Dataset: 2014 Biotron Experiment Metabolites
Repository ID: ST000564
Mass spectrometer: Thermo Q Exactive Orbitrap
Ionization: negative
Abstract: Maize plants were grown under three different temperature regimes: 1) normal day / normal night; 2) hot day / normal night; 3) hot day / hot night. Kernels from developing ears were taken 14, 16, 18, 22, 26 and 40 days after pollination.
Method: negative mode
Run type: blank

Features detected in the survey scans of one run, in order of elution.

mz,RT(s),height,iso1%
114.9339,322,1.7e5,-
190.9135,323,2.2e4,-
171.9409,323,5.3e4,-
392.8746,324,1.9e4,-
327.9055,324,1.7e4,-
198.9176,324,2.3e4,-
114.9339,325,1.5e5,-
118.9268,325,9.6e4,-
102.9565,328,1.7e5,-
75.0081,328,7.5e4,-
170.9214,328,3.9e4,-
146.9610,328,8.4e4,-
176.9520,328,1.6e4,-
308.8636,328,2.1e4,-
118.9267,330,8.1e4,-
236.9296,331,2.3e4,-
284.9170,331,1.9e4,-
190.9133,331,2.1e4,-
160.8418,332,2.2e4,-
178.9831,332,4.7e4,-
134.9935,333,1.9e4,-
158.8930,333,1.6e4,-
138.9068,333,2.5e4,-
375.8768,334,1.7e4,-
232.9315,334,1.9e4,-
400.8560,334,1.7e4,-
286.9332,336,2.3e4,-
96.9597,336,1.3e5,-
123.0087,337,2.5e4,-
89.9908,337,1.1e5,-
88.9967,337,3.6e4,-
146.9610,337,8.0e4,-
142.9466,337,2.5e4,-
199.8989,338,2.3e4,-
136.9096,338,6.5e4,-
314.9322,338,3.0e4,-
126.8811,338,2.6e4,-
89.9908,340,9.8e4,-
168.9459,340,1.7e4,-
118.9268,340,8.1e4,-
